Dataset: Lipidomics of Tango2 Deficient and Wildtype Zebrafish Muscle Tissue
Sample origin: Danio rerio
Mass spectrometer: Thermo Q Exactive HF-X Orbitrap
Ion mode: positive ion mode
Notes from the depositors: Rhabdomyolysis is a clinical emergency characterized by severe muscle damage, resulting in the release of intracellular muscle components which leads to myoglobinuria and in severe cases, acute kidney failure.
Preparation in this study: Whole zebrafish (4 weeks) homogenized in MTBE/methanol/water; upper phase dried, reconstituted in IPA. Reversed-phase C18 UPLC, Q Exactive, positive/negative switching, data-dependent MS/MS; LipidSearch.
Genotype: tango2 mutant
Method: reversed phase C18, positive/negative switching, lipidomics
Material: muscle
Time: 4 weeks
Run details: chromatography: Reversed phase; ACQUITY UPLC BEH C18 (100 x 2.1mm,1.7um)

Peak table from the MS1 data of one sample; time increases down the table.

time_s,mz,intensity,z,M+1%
393,349.253,1.1e7,1,26
393,335.237,9.6e6,1,23
393,211.148,8.9e6,1,17
393,257.190,6.3e6,1,16
393,217.159,6.2e6,-,-
393,681.650,6.1e6,1,50
393,571.413,6.1e6,1,42
393,345.258,5.4e6,1,28
393,271.206,5.2e6,1,23
393,884.604,4.5e6,1,49
393,373.253,4.2e6,-,-
393,808.549,4.2e6,1,51
393,307.206,3.9e6,-,-
393,213.128,3.8e6,-,-
395,203.143,4.1e7,1,15
395,564.397,2.7e7,-,-
395,413.284,1.5e7,1,32
395,361.253,1.5e7,1,31
395,215.143,1.0e7,1,20
395,265.195,6.5e6,1,23
395,221.133,5.4e6,-,-
395,1151.784,5.0e6,1,90
395,603.360,4.9e6,1,40
395,904.694,4.7e6,1,74
395,207.117,4.2e6,1,17
396,902.621,5.3e6,-,-
396,877.615,5.0e6,1,30
399,1039.368,1.5e7,1,65
399,1055.346,9.7e6,1,70
399,1017.386,6.4e6,1,77
399,1076.439,5.1e6,1,60
399,283.263,4.9e6,1,19
399,449.802,4.4e6,2,64
399,1090.438,4.3e6,1,80
400,748.492,1.6e7,1,47
400,340.321,1.4e7,1,25
400,860.668,4.0e6,1,53
401,669.582,1.2e7,1,50
401,651.571,9.6e6,1,48
401,802.588,4.3e6,1,62
404,812.581,9.5e6,1,51
404,816.641,3.7e6,1,45
406,796.490,4.0e6,1,51
407,830.592,8.4e6,1,48
409,838.597,1.3e7,1,51
413,856.607,1.2e7,1,55
416,762.508,6.8e6,1,42
417,1246.533,1.0e7,1,87
423,826.597,7.0e7,1,51
423,838.559,8.6e6,-,-
424,750.507,2.8e7,1,46
424,327.253,5.5e6,1,24
424,484.437,4.1e6,1,35
427,619.473,4.6e6,1,50
428,926.611,3.9e6,1,57
434,822.505,1.1e7,1,54
434,806.531,4.6e6,1,49
435,595.472,1.3e7,1,38
435,724.491,5.9e6,1,48
435,812.522,4.3e6,1,47
435,772.549,3.9e6,1,43
436,878.628,9.8e6,1,55
436,860.603,5.3e6,1,52
438,784.550,1.6e7,1,49
438,564.396,1.3e7,-,-
438,889.499,1.2e7,1,57
438,812.579,9.8e6,1,46
438,643.530,7.0e6,1,41
438,741.600,6.7e6,1,62
438,700.491,6.5e6,1,50
438,796.549,4.4e6,-,-
438,873.527,4.2e6,1,44
438,203.143,4.1e6,-,-
438,839.563,3.9e6,1,62
439,385.274,8.5e7,1,27
439,823.604,4.3e7,1,42
439,816.603,3.0e7,1,48
439,867.517,2.5e7,1,49
439,884.544,2.3e7,1,54
439,788.522,2.2e7,1,53
439,886.617,1.1e7,1,45
439,1615.173,8.3e6,1,90
439,571.412,6.4e6,1,42
439,849.506,4.4e6,1,68
439,695.504,4.1e6,-,-
439,745.544,3.8e6,1,67
440,665.587,6.5e7,1,50
440,736.645,2.4e7,1,50
440,810.564,1.8e7,1,48
440,701.619,1.2e7,1,62
440,838.596,9.7e6,1,63
440,763.554,9.6e6,1,50
440,669.545,6.6e6,1,43
440,709.612,5.6e6,1,47
440,669.488,4.6e6,1,49
440,647.576,4.3e6,-,-
440,691.603,3.8e6,1,60
442,840.610,8.4e6,1,55
442,1575.094,4.0e6,1,92
443,681.684,4.6e7,1,47
